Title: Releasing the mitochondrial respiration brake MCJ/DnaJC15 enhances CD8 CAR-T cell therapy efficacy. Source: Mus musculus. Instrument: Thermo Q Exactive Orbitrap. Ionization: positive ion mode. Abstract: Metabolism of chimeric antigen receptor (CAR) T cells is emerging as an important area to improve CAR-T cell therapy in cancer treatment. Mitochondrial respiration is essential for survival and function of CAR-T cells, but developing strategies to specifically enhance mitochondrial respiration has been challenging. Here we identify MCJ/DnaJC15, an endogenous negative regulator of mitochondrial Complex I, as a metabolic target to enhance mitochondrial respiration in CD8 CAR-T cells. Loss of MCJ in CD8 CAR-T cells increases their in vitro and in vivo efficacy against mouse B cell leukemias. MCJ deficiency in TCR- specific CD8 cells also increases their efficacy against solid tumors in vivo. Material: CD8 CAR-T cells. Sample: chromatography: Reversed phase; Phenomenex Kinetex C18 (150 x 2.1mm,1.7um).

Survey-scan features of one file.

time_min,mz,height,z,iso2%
2.29,111.020,1.1e6,-,-
2.29,118.528,1.7e5,-,-
2.29,90.008,1.4e5,-,-
2.29,99.014,8.4e4,-,-
2.29,186.185,7.9e4,-,-
2.29,205.159,5.0e4,-,-
2.29,98.014,4.6e4,-,-
2.29,141.959,4.9e5,-,-
2.29,186.981,1.0e5,-,-
2.29,68.994,1.0e5,-,-
2.29,593.442,8.6e4,2,-
2.29,183.988,7.7e4,-,-
2.29,830.556,7.5e4,-,-
2.29,109.524,5.2e4,-,-
2.29,432.253,4.8e4,-,-
2.29,255.232,4.6e4,-,-
2.30,110.522,7.6e5,-,-
2.30,89.619,4.3e5,-,-
2.30,418.748,3.5e5,2,-
2.30,411.740,2.2e5,-,-
2.30,423.740,1.2e5,2,-
2.30,159.969,7.1e4,-,-
2.30,354.285,6.8e4,-,-
2.30,810.031,5.7e4,-,-
2.30,155.993,4.7e4,-,-
2.30,822.533,4.6e4,-,-
2.30,268.264,4.4e4,-,-
2.30,570.439,4.3e4,-,-
2.30,815.023,5.6e4,-,-
2.30,131.035,5.5e4,-,-
2.30,475.411,4.2e4,-,-
2.30,558.421,4.0e4,-,-
2.31,514.395,7.8e4,-,-
2.31,91.505,5.3e4,-,-
2.31,443.756,4.3e4,-,-
2.31,139.963,4.0e4,-,-
2.31,198.185,3.7e4,-,-
2.31,130.533,3.9e5,-,-
2.31,110.521,2.3e5,-,-
2.31,205.017,2.3e5,-,-
2.31,388.342,1.0e5,-,-
2.31,280.264,1.0e5,-,-
2.31,571.429,9.5e4,-,-
2.31,470.369,9.2e4,-,-
2.31,180.990,9.0e4,-,-
2.31,822.032,7.0e4,-,-
2.31,407.756,5.7e4,-,-
2.31,266.139,5.5e4,-,-
2.31,497.393,5.2e4,-,-
2.31,138.995,4.3e4,-,-
2.31,537.881,3.9e4,-,-
2.31,271.227,3.8e4,-,-
2.31,181.988,3.6e4,-,-
2.32,109.023,4.5e5,-,-
2.32,515.367,8.5e4,2,-
2.32,152.995,6.6e4,-,-
2.32,77.999,4.9e4,-,-
2.32,559.393,3.9e4,-,-
2.32,89.619,3.4e5,-,-
2.32,426.343,7.8e4,-,-
2.32,387.272,6.8e4,-,-
2.32,272.222,4.8e4,-,-
2.32,141.983,4.1e4,-,-
2.32,575.717,4.0e4,-,-
2.33,382.316,2.0e5,-,-
2.33,493.353,9.5e4,-,-
2.33,299.183,4.1e4,-,-
2.33,209.154,1.9e5,-,-
2.33,471.340,1.0e5,2,-
2.33,155.994,4.3e4,-,-
2.34,294.264,1.9e5,-,-
2.34,277.237,1.9e5,1,-
2.34,163.991,1.6e5,-,-
2.34,338.290,1.4e5,-,-
2.34,321.264,7.3e4,-,-
2.34,343.245,6.0e4,-,-
2.34,546.366,5.2e4,3,-
2.34,531.690,4.1e4,3,-
2.34,113.071,8.5e5,-,-
2.34,83.061,8.3e5,-,-
2.34,99.055,5.9e5,-,-
2.34,124.087,5.4e5,-,-
2.34,299.219,9.9e4,-,-
2.34,163.098,9.0e4,-,-
2.34,95.061,6.8e4,-,-
2.34,493.855,6.3e4,-,-
2.34,179.093,5.2e4,-,-
2.34,810.533,4.1e4,-,-
2.34,284.222,2.5e5,1,-
2.34,211.109,1.8e5,-,-
2.34,449.327,1.3e5,2,-
2.34,427.314,1.1e5,2,-
2.34,155.047,4.6e4,-,-
2.34,322.295,4.4e4,-,-
2.34,243.136,4.3e4,-,-
2.34,429.792,3.9e4,-,-
2.34,224.012,3.6e4,-,-
2.35,312.230,2.5e5,-,-
2.35,289.154,2.1e5,-,-
2.35,219.195,9.4e4,-,-
2.35,752.517,5.9e4,-,-
2.35,236.222,3.8e4,-,-
2.35,200.201,1.2e6,1,-
2.35,330.337,1.6e5,1,-
2.35,235.169,1.6e5,-,-
2.35,708.490,8.0e4,1,-
2.35,352.269,4.3e4,-,-
2.36,395.363,8.9e4,1,-
2.36,549.416,8.5e4,2,-
2.36,204.138,7.1e4,-,-
2.36,722.479,5.9e4,-,-
2.36,571.931,5.2e4,-,-
2.36,782.532,4.0e4,1,-
2.36,110.519,1.2e5,-,-
2.36,664.464,1.2e5,1,-
2.36,296.258,8.1e4,-,-
2.36,277.180,7.0e4,-,-
2.36,748.544,6.3e4,-,-
2.36,667.556,4.2e4,-,-
2.37,620.437,1.5e5,1,-
2.37,704.516,1.0e5,1,-
2.37,700.467,6.4e4,2,-
2.37,527.905,5.2e4,-,-
2.37,256.300,3.7e4,-,-
2.37,576.411,2.0e5,1,-
2.37,365.136,1.1e5,1,-
2.37,656.440,6.7e4,2,-
2.37,678.453,5.5e4,2,-
2.37,355.224,4.0e4,-,-
2.38,660.490,1.0e5,1,-
2.38,634.427,6.0e4,-,-
2.38,343.154,5.4e4,-,-
2.38,532.385,2.9e5,1,-
2.38,616.463,1.8e5,1,-
2.38,493.314,1.5e5,1,-
2.38,361.222,1.0e5,-,-
2.38,666.552,9.2e4,-,-
2.38,163.075,8.9e4,-,-
2.38,612.414,5.4e4,2,-
2.38,537.340,4.7e4,-,-
2.39,488.358,5.4e5,1,-
2.39,421.233,3.8e5,1,-
2.39,444.309,2.4e5,-,-
2.39,572.437,2.0e5,1,-
2.39,383.204,7.1e4,-,-
2.39,588.414,5.1e4,-,-
2.39,610.427,5.0e4,-,-
2.39,378.249,4.3e4,-,-
2.39,221.154,3.6e4,-,-
2.39,444.332,1.0e6,1,4
2.39,449.287,3.0e5,1,-
2.39,401.309,2.9e5,1,-
2.39,306.264,9.2e4,-,-
2.39,472.363,9.1e4,1,-
2.39,527.403,7.4e4,-,-
2.39,590.903,3.8e4,-,-
2.39,406.280,3.7e4,-,-
2.40,528.411,2.4e5,1,-
2.40,566.401,7.4e4,2,-
2.41,400.306,1.1e6,-,-
2.41,356.280,6.6e5,1,-
2.41,405.261,4.8e5,1,-
2.41,361.235,2.4e5,1,-
2.41,428.337,2.0e5,1,-
2.41,383.279,1.1e5,1,-
2.41,90.008,8.3e4,-,-
2.41,445.313,7.7e4,-,-
2.41,590.401,5.4e4,-,-
2.41,568.387,4.8e4,2,-
2.41,484.385,3.1e5,1,-
2.41,384.311,1.4e5,1,-
2.41,544.387,9.2e4,2,-
2.41,505.892,4.7e4,-,-
2.41,227.128,3.6e4,-,-
2.42,440.358,2.3e5,1,-
2.42,282.279,1.5e5,-,-
2.42,522.876,7.8e4,-,-
2.42,298.238,7.1e4,-,-
2.42,300.290,5.1e4,-,-
2.42,489.340,4.5e4,-,-
2.42,113.071,4.4e5,-,-
2.42,124.087,3.3e5,-,-
2.42,99.055,2.7e5,-,-
2.42,83.061,2.6e5,-,-
2.42,546.375,4.8e4,-,-
2.42,208.069,4.2e4,-,-
2.43,149.023,6.2e5,1,-
2.43,205.086,2.1e5,1,-
2.43,401.287,7.1e4,-,-
2.43,414.358,5.2e4,-,-
2.43,396.332,2.4e5,1,-
2.43,524.361,5.5e4,-,-
2.43,308.280,3.0e5,1,-
2.43,352.306,1.9e5,1,-
2.43,281.295,1.6e5,1,-
2.43,500.361,1.5e5,2,-
2.43,522.374,1.1e5,1,-
2.43,357.261,8.3e4,-,-
2.43,480.826,4.5e4,2,-
2.43,380.337,3.9e4,-,-
2.44,478.348,2.2e5,2,-
2.44,313.235,1.8e5,-,-
2.44,335.279,9.0e4,-,-
2.44,336.311,8.3e4,-,-
2.44,480.335,7.6e4,2,-
2.44,502.349,7.2e4,-,-
2.44,458.322,4.8e4,2,-
2.44,456.335,2.3e5,2,-
2.44,291.253,2.2e5,1,-
2.44,269.208,5.9e4,-,-
2.44,458.813,4.9e4,2,-
2.44,247.227,3.7e4,-,-
2.45,658.474,4.1e4,-,-
2.45,434.322,1.7e5,2,-
2.45,614.448,5.9e4,1,-
2.45,436.800,5.9e4,-,-
2.45,325.228,3.6e4,-,-
2.46,163.117,8.2e4,-,-
2.46,505.390,5.8e4,-,-
2.46,570.422,5.7e4,1,-
2.47,400.342,3.2e5,1,-
2.47,766.534,6.9e4,-,-
2.47,242.284,5.7e4,-,-
2.47,83.061,5.4e5,-,-
2.47,124.087,3.6e5,-,-
2.47,101.071,1.1e5,-,-
2.47,762.559,8.5e4,1,-
2.47,722.506,8.2e4,1,-
2.47,95.061,5.1e4,-,-
2.47,526.395,5.0e4,-,-
2.47,810.558,3.9e4,-,-
2.47,163.098,1.2e5,-,-
2.47,167.129,5.2e4,-,-
2.47,169.145,4.0e4,-,-
2.47,165.113,3.8e4,-,-
2.48,718.532,1.2e5,1,-
2.48,678.480,1.0e5,1,18
2.48,280.263,4.7e4,-,-
2.48,661.461,4.3e4,-,-
2.48,298.274,3.6e4,-,-
2.49,674.505,1.5e5,1,-
2.49,639.448,4.6e4,2,-
2.49,99.055,2.3e5,-,-
2.49,617.435,7.1e4,2,-
2.50,590.427,1.4e5,1,-
2.50,634.453,1.2e5,1,-
2.50,630.479,1.9e5,1,11
2.50,113.107,1.3e5,-,-
2.51,546.400,1.9e5,1,-
2.51,483.377,4.4e4,-,-
2.51,586.453,2.4e5,1,-
2.51,690.482,4.2e4,-,-
2.52,595.422,9.5e4,2,-
2.52,542.427,2.8e5,1,-
2.52,502.374,2.5e5,1,-
2.52,573.408,1.4e5,2,-
2.52,553.873,4.4e4,-,-
2.52,486.379,3.7e4,-,-
2.52,498.400,3.1e5,1,-
2.52,551.395,2.0e5,2,-
2.52,502.317,1.5e5,1,-
2.52,463.303,9.9e4,1,-
2.52,507.330,6.9e4,1,-
2.53,458.348,2.8e5,1,-
2.53,485.290,6.8e4,1,-
2.53,419.277,5.8e4,-,-
2.53,459.329,5.6e4,-,-
2.53,89.619,2.2e5,-,-
2.53,454.374,2.0e5,1,-
2.53,530.348,1.3e5,1,-
2.53,414.322,1.1e5,1,-
2.53,830.565,1.1e5,-,-
2.53,334.338,8.3e4,-,-
2.53,646.456,8.2e4,-,-
2.53,132.077,5.4e4,-,-
2.53,507.272,5.1e4,1,-
2.53,370.295,4.3e4,-,-
2.53,503.356,4.2e4,-,-
2.54,529.382,2.7e5,2,-
2.54,410.348,1.5e5,1,-
2.54,624.442,8.3e4,1,-
2.54,668.469,6.6e4,2,-
2.54,531.860,6.5e4,2,-
2.54,415.303,6.1e4,-,-
2.54,814.536,4.7e4,1,-
2.54,85.076,6.1e5,-,-
2.54,83.060,3.7e5,-,-
2.54,366.321,1.4e5,1,-
2.54,111.092,1.4e5,-,-
2.54,426.358,1.1e5,-,-
2.54,509.847,8.5e4,2,-
2.54,101.071,8.4e4,-,-
2.54,95.061,4.2e4,-,-
2.55,113.071,4.8e5,-,-
2.55,99.055,3.7e5,-,-
2.55,507.369,3.2e5,2,-
2.55,124.087,3.1e5,-,-
2.55,113.108,6.5e4,-,-
2.55,349.295,5.8e4,-,-
2.56,485.356,4.6e5,2,-
2.56,487.834,1.3e5,2,-
2.56,508.372,6.3e4,-,-
2.56,581.420,4.1e4,-,-
2.56,548.427,4.1e4,-,-
2.56,333.335,6.5e5,-,-
2.56,322.295,1.5e5,1,-
2.56,371.277,6.9e4,-,-
2.56,336.311,6.1e4,-,-
2.56,463.131,5.3e4,-,-
2.56,463.343,6.7e5,2,-
2.56,89.619,2.3e5,-,-
2.56,465.820,1.9e5,2,-
2.56,327.251,1.4e5,1,-
2.56,602.429,1.1e5,2,-
2.56,350.326,7.6e4,-,-
2.56,624.944,7.4e4,-,-
2.56,582.894,4.1e4,-,-
2.56,538.868,4.0e4,-,-
2.56,808.077,3.6e4,-,-
2.57,144.982,1.0e6,-,-
2.57,441.330,5.5e5,2,-
2.57,305.269,1.6e5,1,-
2.57,580.416,1.3e5,2,-
2.57,90.008,7.8e4,-,-
2.57,183.988,5.5e4,-,-
2.57,195.993,4.9e4,-,-
2.57,283.224,4.8e4,-,-
2.57,560.881,4.5e4,2,-
2.57,646.957,4.4e4,-,-
2.57,341.266,4.1e4,-,-
2.57,119.014,4.0e4,-,-
2.57,443.807,2.4e5,2,-
2.57,558.403,1.4e5,2,-
2.57,864.626,7.7e4,1,-
2.57,111.522,5.6e4,-,-
2.57,432.816,4.9e4,-,-
2.57,325.358,4.8e4,-,-
2.57,822.032,3.8e4,2,-
2.58,270.279,8.8e5,1,-
2.58,111.020,6.7e5,-,-
2.58,820.600,1.9e5,1,-
2.58,421.794,1.3e5,2,-
2.58,286.310,5.0e4,-,-
2.59,536.390,1.7e5,2,-
2.59,419.317,4.9e4,-,-
2.59,99.014,4.5e4,-,-
2.59,776.576,2.0e5,1,13
2.59,514.879,1.2e5,2,-
2.59,158.003,6.1e4,-,-
2.60,130.522,7.5e4,-,-
2.60,782.532,4.5e4,-,-
2.60,430.379,5.4e4,-,-
2.60,228.232,3.9e4,-,-
2.60,781.530,3.7e4,-,-
2.61,113.071,4.1e5,-,-
2.61,83.061,3.5e5,-,-
2.61,99.055,2.7e5,-,-
2.61,124.087,2.6e5,-,-
2.61,95.061,5.3e4,-,-
2.61,153.113,5.3e4,-,-
2.61,514.377,1.9e5,-,-
2.61,830.564,1.0e5,-,-
2.61,737.503,5.9e4,1,-
2.61,516.855,5.1e4,2,-
2.61,155.129,4.7e4,-,-
2.61,688.521,8.0e5,1,8
2.61,492.364,2.2e5,2,-
2.61,472.828,6.3e4,2,-
2.62,693.476,1.1e5,1,-
2.62,372.347,7.8e4,1,-
2.62,494.841,6.9e4,-,-
2.62,76.503,3.6e4,-,-
2.62,470.351,2.2e5,2,-
2.62,493.367,4.8e4,-,-
2.63,644.495,1.0e6,1,7
2.63,71.611,5.5e4,-,-
2.64,605.424,1.5e5,1,-
2.64,649.450,1.1e5,1,-
2.64,66.719,7.0e4,-,-
2.64,448.839,7.0e4,2,-
2.64,450.815,5.4e4,-,-
2.64,628.500,3.7e4,-,-
2.64,83.060,4.5e5,-,-
2.64,99.055,3.2e5,-,-
2.64,124.087,3.1e5,-,-
2.64,111.092,1.5e5,-,-
2.64,113.107,9.1e4,-,-
2.64,428.802,4.5e4,-,-
2.65,387.311,6.7e4,-,-
2.65,426.370,3.7e4,-,-
2.65,381.340,1.7e5,-,-
2.65,834.617,3.9e4,-,-
2.65,561.397,1.9e5,1,-
2.65,408.368,1.4e5,1,-
2.66,517.371,2.1e5,1,-
2.66,430.353,1.5e5,1,-
2.66,151.097,5.1e4,-,-
2.66,803.542,4.3e4,-,-
2.66,478.322,4.3e4,-,-
2.67,402.321,3.4e5,1,-
